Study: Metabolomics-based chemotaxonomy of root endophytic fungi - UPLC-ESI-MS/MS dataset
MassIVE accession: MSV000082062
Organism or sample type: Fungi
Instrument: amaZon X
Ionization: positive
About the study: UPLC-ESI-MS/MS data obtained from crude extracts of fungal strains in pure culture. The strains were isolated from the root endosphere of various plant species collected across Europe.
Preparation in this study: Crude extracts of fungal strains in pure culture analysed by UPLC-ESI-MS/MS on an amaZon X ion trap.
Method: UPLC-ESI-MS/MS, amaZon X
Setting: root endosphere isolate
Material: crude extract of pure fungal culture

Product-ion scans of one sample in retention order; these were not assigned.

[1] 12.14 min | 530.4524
strong (>30%): 323.225 462.219 463.208 512.268 513.252
medium (5-30%): 175.099 255.182 281.193 295.280 297.213 305.179 306.112 314.105 324.197 422.177 448.244 460.169 469.291 485.174 494.260 495.203 514.250

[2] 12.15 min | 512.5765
strong (>30%): 293.248 295.090 323.171 324.272 335.222 404.179 406.231 494.265
medium (5-30%): 171.104 241.106 281.177 284.107 297.278 305.213 346.198 377.229 378.140 418.197 429.206 444.183 484.269 495.285

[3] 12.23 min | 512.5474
strong (>30%): 293.177 295.231 323.224 335.178 494.262 495.249
medium (5-30%): 171.056 229.111 297.259 305.156 324.174 355.158 371.131 377.184 404.188 429.297 444.158 455.281 477.241 484.265 493.215 496.203

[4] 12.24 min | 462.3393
strong (>30%): 181.047 255.141 314.092 443.276 445.182
medium (5-30%): 182.136 256.159 257.138 301.122 315.164 317.198 335.197 339.097 353.164 354.170 417.290 425.238 426.318 427.143 442.255 444.225 446.150

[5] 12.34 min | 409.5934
strong (>30%): 211.131 269.139
medium (5-30%): 199.092 212.144 213.039 225.099 241.085 251.117 253.117 265.094 267.147 270.129 281.203 285.139 321.202 391.247 392.236
weak (<5%): 173.107 175.085 227.140 252.135 254.104

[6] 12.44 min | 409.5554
strong (>30%): 211.119 269.148 391.233
medium (5-30%): 171.095 175.091 199.093 212.118 213.048 225.146 251.053 253.118 267.171 270.147 281.195 285.125 321.206 392.286
weak (<5%): 133.089 195.088 241.038 246.129 351.225

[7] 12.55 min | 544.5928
strong (>30%): 476.203 509.174 526.240 527.211
medium (5-30%): 251.097 281.168 293.240 295.182 297.239 305.204 375.199 393.218 402.172 420.254 463.206 474.269 477.213 508.276 510.213 516.224 525.422 528.267

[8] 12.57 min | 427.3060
strong (>30%): 285.111 409.260
medium (5-30%): 286.146 325.169 339.142 391.273 407.289 408.218 410.286
weak (<5%): 215.104 231.124 267.135 283.125 303.162 311.185 313.221 392.274

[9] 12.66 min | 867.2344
strong (>30%): 245.023 247.113 289.042 318.200
medium (5-30%): 248.129 274.040 290.015 307.035 335.199 345.175 441.153 466.752 467.021 468.081 468.735 469.801 513.181 557.277 571.059 583.232 584.215 601.296

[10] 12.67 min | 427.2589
strong (>30%): 409.268
medium (5-30%): 186.110 213.087 231.056 231.917 265.180 267.145 283.123 285.136 301.097 303.168 315.149 339.177 369.329 380.455 381.288 389.264 391.281 393.269 407.210 408.197 410.236

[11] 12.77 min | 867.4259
strong (>30%): 244.989 247.073 289.027 318.142 571.054
medium (5-30%): 245.994 261.039 300.257 335.134 345.097 396.016 466.562 466.919 467.127 467.918 513.170 539.201 557.234 573.054 583.207 601.245 846.483

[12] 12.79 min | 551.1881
strong (>30%): 181.089 223.043 224.076 267.074
medium (5-30%): 192.067 194.046 195.038 197.102 205.070 207.076 208.147 209.027 219.086 233.048 250.042 251.089 266.108 283.099 285.053 317.167 532.645 533.211

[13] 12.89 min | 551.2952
strong (>30%): 223.054 267.073 273.049
medium (5-30%): 181.048 195.075 197.062 207.064 224.093 225.089 250.068 251.096 268.112 274.016 283.134 285.092 317.234 531.357 533.392 535.352
weak (<5%): 194.054 301.173 517.112

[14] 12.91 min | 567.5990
strong (>30%): 197.061 223.069 267.060 289.062 551.294
medium (5-30%): 181.075 194.081 196.066 222.021 233.076 245.038 247.077 250.060 250.981 266.133 268.003 283.086 285.129 525.260 548.296 549.083 550.299

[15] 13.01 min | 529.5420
strong (>30%): 251.073
medium (5-30%): 233.080 235.115 252.102 277.166 493.284 511.285 512.246
weak (<5%): 261.195 494.331

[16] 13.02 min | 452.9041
strong (>30%): 312.359
medium (5-30%): 295.134 309.099 310.342 313.331 325.103 411.105 413.169 432.287 433.693
weak (<5%): 184.162 311.145 410.171 433.100 433.961 435.340 435.993 450.486

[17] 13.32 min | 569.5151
strong (>30%): 259.068 287.133 289.031 493.275
medium (5-30%): 339.128 345.186 371.158 395.088 457.132 457.390 495.304 508.356 523.361 524.247 525.114 525.338 527.158 539.280 549.277 550.173 551.253 553.248

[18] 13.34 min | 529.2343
strong (>30%): 251.048 273.080 335.205
medium (5-30%): 205.018 247.062 249.209 274.056 297.227 317.165 323.180 336.146 411.318 455.317 457.372 485.310 493.291 495.202 509.362 510.242 511.285 512.266 513.252

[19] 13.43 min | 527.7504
strong (>30%): 273.105
medium (5-30%): 250.992 274.101 323.167 509.006 509.343 510.179 511.235
weak (<5%): 249.108 283.172 293.117 295.248 312.121 327.145 449.262 458.260 460.267 468.210 480.178 485.305 510.334 518.554

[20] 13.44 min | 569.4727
strong (>30%): 289.055
medium (5-30%): 245.023 271.041 287.042 288.038 290.050 291.059 317.117 371.217 387.766 388.234 431.413 485.220 493.240 494.228 525.290 540.772 549.263 550.265 551.225 552.316 553.341

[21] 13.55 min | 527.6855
strong (>30%): 270.237 273.059 283.272
medium (5-30%): 197.093 233.004 235.133 251.087 271.238 274.070 284.287 323.230 327.130 460.259 483.261 493.197 508.299 509.356 510.396 511.369
weak (<5%): 253.090 297.236 314.763

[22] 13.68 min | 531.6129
strong (>30%): 251.086
medium (5-30%): 233.076 252.118 513.316 514.231
weak (<5%): 159.092 175.078 512.818

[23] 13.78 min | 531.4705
strong (>30%): 251.091
medium (5-30%): 233.070 252.097 513.286 514.298 529.332
weak (<5%): 234.059

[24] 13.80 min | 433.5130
strong (>30%): 325.116 386.816 396.297 414.248 415.368
medium (5-30%): 197.053 221.053 233.070 238.961 307.022 309.084 313.350 319.287 340.118 358.428 362.366 387.265 391.396 396.651 401.053 416.429 419.267

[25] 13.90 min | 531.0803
strong (>30%): 251.082
medium (5-30%): 233.086 252.095 472.360 512.890 513.250 514.326 529.381
weak (<5%): 205.119 473.329 512.542

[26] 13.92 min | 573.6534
strong (>30%): 538.500 556.453 557.393
medium (5-30%): 259.202 263.243 276.232 277.254 280.267 376.262 411.315 425.358 528.259 529.210 539.459 555.363
weak (<5%): 221.170 289.094 346.387 510.562 511.530 514.215 554.386

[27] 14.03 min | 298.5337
strong (>30%): 111.084 142.932 145.959 215.272 217.209 236.022 255.147 268.240 278.064 279.136 283.991 285.178
medium (5-30%): 120.989 157.049 166.053 167.118 241.235 254.302 261.272 263.142 280.015
weak (<5%): 238.885

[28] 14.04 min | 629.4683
strong (>30%): 273.064
medium (5-30%): 269.240 274.101 283.147 329.162 335.120 347.152 350.145 379.323 380.330 553.287 554.329 555.335 593.330 594.364 609.360 610.203 610.407 611.299 612.379 613.353 627.434

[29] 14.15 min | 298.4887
strong (>30%): 198.178 203.244 223.210 227.178 268.286 279.241 279.982 281.116
medium (5-30%): 100.050 126.897 153.083 257.209 280.225
weak (<5%): 261.167

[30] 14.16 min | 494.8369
strong (>30%): 270.329
medium (5-30%): 242.294 268.289 271.301 298.293
weak (<5%): 166.037 323.237
